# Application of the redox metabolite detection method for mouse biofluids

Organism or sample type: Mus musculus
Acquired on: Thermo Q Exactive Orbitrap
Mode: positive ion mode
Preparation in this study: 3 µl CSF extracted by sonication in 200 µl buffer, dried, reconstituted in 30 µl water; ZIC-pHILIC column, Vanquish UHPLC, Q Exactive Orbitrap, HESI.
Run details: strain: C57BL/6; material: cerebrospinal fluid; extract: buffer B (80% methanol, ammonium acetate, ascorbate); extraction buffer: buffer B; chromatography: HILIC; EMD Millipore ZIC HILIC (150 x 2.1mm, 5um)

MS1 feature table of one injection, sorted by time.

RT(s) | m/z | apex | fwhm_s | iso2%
90 | 188.129 | 3.2e4 | 44 | -
90 | 466.409 | 3.0e4 | 18 | -
90 | 444.308 | 2.8e4 | 63 | -
90 | 872.767 | 2.5e4 | 56 | -
90 | 181.122 | 2.4e4 | 30 | -
90 | 926.813 | 2.3e4 | 30 | -
90 | 574.494 | 2.2e4 | 30 | -
90 | 164.136 | 2.0e4 | 29 | -
91 | 890.813 | 4.3e4 | 56 | -
91 | 174.112 | 1.9e4 | 18 | -
93 | 118.086 | 2.1e4 | 9 | -
93 | 203.143 | 2.1e4 | 51 | -
94 | 151.075 | 2.2e4 | 18 | -
94 | 268.190 | 2.1e4 | 32 | -
94 | 224.185 | 1.9e4 | 11 | -
96 | 74.080 | 3.2e4 | 21 | -
97 | 411.179 | 2.8e4 | 20 | -
97 | 461.272 | 2.5e4 | 14 | -
97 | 240.142 | 2.4e4 | 33 | -
97 | 180.110 | 2.3e4 | 32 | -
97 | 140.107 | 2.2e4 | 14 | -
97 | 193.002 | 2.1e4 | 6 | -
97 | 860.766 | 2.0e4 | 17 | -
99 | 880.825 | 3.2e4 | 75 | -
99 | 183.138 | 1.9e4 | 18 | -
100 | 410.185 | 2.4e4 | 23 | -
100 | 91.054 | 2.1e4 | 29 | -
100 | 181.159 | 1.6e4 | 8 | -
102 | 124.039 | 3.2e4 | 32 | -
102 | 806.721 | 2.3e4 | 32 | -
102 | 155.047 | 2.1e4 | 35 | -
104 | 847.755 | 2.4e4 | 20 | -
107 | 304.899 | 2.4e4 | 71 | -
107 | 236.113 | 2.3e4 | 12 | -
108 | 702.211 | 3.9e4 | 8 | -
108 | 626.533 | 2.2e4 | 11 | -
110 | 628.193 | 5.7e4 | 11 | -
110 | 776.229 | 3.2e4 | 8 | -
110 | 362.210 | 3.1e4 | 20 | -
110 | 736.541 | 3.0e4 | 39 | -
110 | 613.180 | 2.7e4 | 9 | -
110 | 384.253 | 2.5e4 | 8 | -
110 | 369.351 | 2.5e4 | 75 | -
110 | 196.126 | 2.0e4 | 8 | -
110 | 136.112 | 1.7e4 | 12 | -
111 | 413.340 | 7.8e4 | 8 | -
111 | 311.126 | 6.2e4 | 14 | -
111 | 371.100 | 5.0e4 | 15 | -
111 | 554.175 | 3.4e4 | 6 | -
111 | 155.118 | 2.7e4 | 56 | -
111 | 275.258 | 2.6e4 | 35 | -
111 | 657.584 | 2.6e4 | 14 | -
111 | 118.086 | 2.2e4 | 14 | -
113 | 445.119 | 3.8e4 | 29 | -
113 | 297.082 | 3.7e4 | 21 | -
113 | 193.170 | 3.4e4 | 26 | -
113 | 334.201 | 3.1e4 | 6 | -
113 | 926.813 | 2.9e4 | 11 | -
113 | 389.111 | 2.5e4 | 9 | -
113 | 417.376 | 2.2e4 | 27 | -
113 | 891.818 | 2.0e4 | 14 | -
114 | 431.383 | 6.7e4 | 84 | -
114 | 98.984 | 5.0e4 | 246 | -
114 | 223.063 | 4.9e4 | 23 | -
114 | 760.218 | 3.2e4 | 27 | -
114 | 539.163 | 3.1e4 | 18 | -
114 | 308.279 | 2.8e4 | 121 | -
114 | 338.341 | 2.8e4 | 18 | -
114 | 496.420 | 2.3e4 | 27 | -
114 | 120.089 | 2.2e4 | 20 | -
114 | 172.141 | 2.2e4 | 17 | -
114 | 358.979 | 2.0e4 | 18 | -
116 | 684.201 | 7.6e4 | 42 | 48
116 | 479.322 | 3.5e4 | 9 | -
116 | 436.303 | 3.0e4 | 21 | -
116 | 247.226 | 2.4e4 | 39 | -
116 | 505.410 | 2.4e4 | 11 | -
116 | 158.190 | 2.2e4 | 8 | -
116 | 277.237 | 2.2e4 | 18 | -
117 | 370.431 | 3.1e4 | 35 | -
117 | 288.180 | 3.1e4 | 8 | -
117 | 654.565 | 3.0e4 | 95 | -
117 | 364.136 | 3.0e4 | 81 | -
117 | 839.785 | 3.0e4 | 95 | -
117 | 621.439 | 2.9e4 | 21 | -
117 | 464.143 | 2.5e4 | 51 | -
117 | 332.005 | 2.3e4 | 32 | -
117 | 183.138 | 2.2e4 | 20 | -
117 | 833.239 | 2.2e4 | 9 | -
117 | 240.142 | 2.2e4 | 11 | -
117 | 600.467 | 2.0e4 | 15 | -
117 | 336.105 | 2.0e4 | 14 | -
119 | 449.176 | 6.8e4 | 9 | -
119 | 390.211 | 5.6e4 | 11 | -
119 | 260.149 | 5.1e4 | 11 | -
119 | 243.122 | 4.8e4 | 9 | -
119 | 393.113 | 4.6e4 | 11 | -
119 | 376.087 | 4.2e4 | 8 | -
119 | 759.220 | 4.0e4 | 47 | -
119 | 394.104 | 3.9e4 | 6 | -
